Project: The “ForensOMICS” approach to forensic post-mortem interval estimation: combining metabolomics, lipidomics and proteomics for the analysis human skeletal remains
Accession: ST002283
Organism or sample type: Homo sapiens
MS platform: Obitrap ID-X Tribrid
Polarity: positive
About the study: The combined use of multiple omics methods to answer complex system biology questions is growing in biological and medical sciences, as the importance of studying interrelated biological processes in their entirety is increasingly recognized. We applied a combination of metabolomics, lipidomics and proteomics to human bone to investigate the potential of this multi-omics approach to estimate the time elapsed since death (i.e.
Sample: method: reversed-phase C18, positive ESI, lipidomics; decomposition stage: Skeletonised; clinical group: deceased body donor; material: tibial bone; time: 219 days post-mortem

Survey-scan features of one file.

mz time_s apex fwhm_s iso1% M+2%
552.5367 482 4.5e5 5 40 -
562.5185 482 4.2e5 6 46 -
568.7366 482 3.7e5 11 54 -
670.6305 482 3.1e5 6 54 -
598.4543 482 2.9e5 13 - -
658.6003 482 2.5e5 3 - -
568.4430 482 2.3e5 6 - -
685.6113 482 2.2e5 5 - -
602.9458 482 2.0e5 13 - -
758.5708 482 2.0e5 6 - -
744.5550 484 5.1e5 6 54 -
537.5370 484 5.9e5 5 37 -
726.6255 484 5.2e5 6 - -
582.5948 484 4.9e5 6 - -
519.7129 485 1.9e5 11 - -
514.3940 486 1.9e5 13 - -
752.6415 487 6.2e5 6 55 18
576.5156 487 3.6e5 5 49 -
509.7004 487 3.5e5 2 78 -
480.3914 487 3.1e5 8 28 -
805.5776 487 2.5e5 8 - -
767.6135 487 2.1e5 5 65 -
556.5312 487 2.0e5 3 - -
720.5557 488 3.3e5 6 - -
715.5771 488 2.6e5 4 - -
665.7985 488 2.5e5 9 - -
584.5626 488 2.3e5 7 43 -
573.4681 488 2.7e5 6 - -
739.5383 488 1.9e5 6 - -
746.6681 488 1.8e5 5 - -
966.6969 488 1.8e5 18 - -
642.1138 489 1.9e5 12 - -
463.3447 489 1.8e5 6 - -
691.5174 490 1.0e6 5 43 -
534.5261 490 6.7e5 5 41 -
634.5587 490 2.6e5 5 - -
380.2578 490 2.5e5 9 - -
786.6025 490 2.4e5 7 - -
647.4834 491 4.4e5 5 57 -
574.5184 491 3.8e5 5 53 -
700.6107 492 2.1e5 5 - -
1146.3282 492 9.0e5 5 99 101
1175.3595 492 4.5e5 5 91 74
1174.3599 492 3.8e5 5 - -
735.6636 492 2.9e5 5 - -
736.6662 492 2.3e5 4 - -
506.3944 492 2.2e5 11 - -
873.5542 492 2.0e5 6 - -
683.5010 492 1.9e5 8 - -
762.6022 493 4.5e5 6 54 -
562.5187 494 7.2e5 5 39 -
582.5472 494 3.9e5 7 - -
522.5626 494 3.3e5 6 - -
480.4278 494 3.0e5 8 - -
531.3886 494 3.0e5 6 - -
492.4563 494 2.4e5 25 - -
711.6308 494 2.2e5 6 - -
752.5188 494 2.0e5 19 - -
862.6751 494 1.9e5 5 - -
484.4132 494 1.9e5 11 - -
514.3773 494 1.9e5 12 - -
473.3466 494 1.8e5 3 - -
772.5866 495 8.9e5 5 51 -
378.3596 495 8.7e5 86 - -
466.4119 495 8.2e5 11 - -
733.5558 495 6.0e5 6 34 -
842.6724 495 3.2e5 10 - -
908.6522 495 2.5e5 10 - -
825.6558 495 2.0e5 6 71 -
646.9721 496 4.0e5 5 - -
804.5691 496 2.9e5 29 - -
487.3626 496 2.7e5 6 - -
549.5367 496 2.6e5 6 - -
749.5418 496 2.6e5 7 - -
965.7170 496 2.6e5 18 - -
622.7757 496 1.9e5 3 - -
967.6657 496 1.8e5 15 114 -
746.6677 496 3.1e5 6 41 -
392.3389 496 2.9e5 61 - -
710.5531 497 5.6e5 5 59 -
1125.8302 497 5.4e5 7 - -
406.2735 497 4.0e5 6 - -
651.1233 497 3.8e5 6 - -
866.6011 497 2.8e5 7 - -
644.6145 497 2.6e5 5 - -
774.6193 497 2.6e5 7 - -
683.5251 497 2.3e5 4 - -
624.9589 497 2.3e5 41 - -
770.6671 497 2.3e5 10 - -
394.3179 497 2.3e5 4 - -
569.0710 497 2.2e5 4 - -
583.5504 497 2.2e5 7 - -
761.5855 497 2.2e5 13 - -
817.6828 497 1.9e5 3 - -
514.4233 497 1.8e5 14 - -
546.5260 497 8.0e5 7 45 -
583.0775 498 4.2e5 10 - -
436.3649 498 4.0e5 11 - -
533.5417 498 3.2e5 5 - -
519.7133 498 2.7e5 14 - -
989.6804 498 1.8e5 6 - -
607.7656 498 3.2e5 19 - -
612.4290 498 2.5e5 15 - -
364.3435 499 5.4e5 59 - -
576.5535 499 3.9e5 7 36 -
423.3892 499 3.3e5 9 - -
613.0965 499 2.5e5 6 - -
485.3575 499 2.3e5 7 - -
990.7107 499 2.2e5 5 - -
888.6161 499 2.1e5 5 - -
492.8670 499 2.0e5 9 - -
548.5417 499 1.8e5 4 - -
588.5343 499 2.5e5 5 - -
554.5521 501 3.8e5 5 28 -
740.6422 501 2.3e5 6 - -
596.5627 501 2.0e5 6 - -
744.6521 501 5.6e5 7 - -
492.3654 501 3.0e5 14 - -
788.6762 501 2.2e5 17 79 -
690.5331 503 1.0e6 6 50 -
727.5289 504 2.6e5 2 - -
578.5526 504 2.4e5 8 - -
598.4206 504 2.2e5 13 - -
656.4555 504 2.1e5 6 - -
646.5009 504 2.0e5 8 - -
642.1140 504 1.9e5 5 - -
408.3701 505 7.8e5 47 - -
470.3521 505 3.4e5 37 - -
594.9482 505 2.9e5 9 - -
379.3630 505 2.4e5 23 - -
369.3536 505 2.2e5 5 - -
602.5164 505 2.0e5 4 - -
695.1489 505 1.8e5 9 - -
514.3942 505 1.8e5 11 - -
627.4379 505 3.0e5 4 - -
727.6254 506 7.6e5 9 44 -
693.6158 506 6.9e5 5 59 -
670.6307 506 6.1e5 6 55 -
648.5734 506 4.2e5 7 66 -
966.3187 506 3.6e5 4 96 86
856.6831 506 3.2e5 9 84 -
818.6639 506 2.2e5 4 - -
378.3319 506 1.9e5 6 - -
754.5788 506 5.7e5 7 48 -
536.4058 506 3.1e5 4 - -
717.5225 506 3.1e5 37 - -
510.0349 506 2.0e5 10 - -
743.5632 508 7.0e5 5 44 -
632.5994 508 3.6e5 4 50 -
695.5128 508 1.9e5 11 - -
725.5536 509 7.7e5 5 55 -
765.5449 509 4.4e5 6 44 -
651.4574 509 4.1e5 5 - -
510.4019 509 4.1e5 14 - -
598.4909 509 3.2e5 15 - -
731.5409 509 2.8e5 5 - -
463.3448 509 2.8e5 8 - -
749.5431 509 2.5e5 14 - -
532.5311 509 2.1e5 12 - -
718.0274 509 2.1e5 5 - -
1126.8335 509 2.0e5 7 - -
444.3341 509 1.9e5 20 - -
748.6633 509 1.9e5 3 - -
761.5849 509 1.8e5 23 - -
575.4143 509 2.3e5 12 - -
717.5924 509 2.1e5 5 - -
758.5172 510 4.7e5 7 59 -
431.3896 510 4.4e5 7 25 -
774.6974 510 3.8e5 8 70 -
1009.7458 510 3.4e5 6 - -
476.3083 510 3.2e5 7 - -
794.6105 510 3.1e5 6 51 -
554.5522 510 2.9e5 6 - -
700.5593 510 2.9e5 9 46 -
835.6222 510 2.9e5 40 - -
773.6865 510 2.8e5 12 - -
671.5627 510 2.7e5 5 - -
392.3754 510 2.6e5 47 - -
642.4464 510 2.6e5 12 - -
484.4135 510 2.5e5 4 - -
583.7459 510 2.5e5 9 - -
577.4819 510 2.5e5 3 - -
409.3736 510 2.4e5 8 - -
514.3769 510 2.0e5 24 - -
994.7532 510 1.9e5 18 - -
711.6303 510 3.8e5 6 42 -
598.0874 510 3.4e5 10 - -
524.4165 510 2.9e5 10 - -
744.6520 511 7.8e5 12 - -
924.1421 511 5.1e5 7 - -
772.6822 511 4.2e5 12 - -
544.5104 511 3.2e5 5 47 -
757.0380 511 3.1e5 8 - -
596.5110 511 2.9e5 26 - -
801.0641 511 2.4e5 7 - -
630.4777 511 2.2e5 10 - -
968.1687 511 2.1e5 10 - -
589.5680 511 2.1e5 3 - -
586.4530 511 2.0e5 11 - -
470.8539 511 1.9e5 49 - -
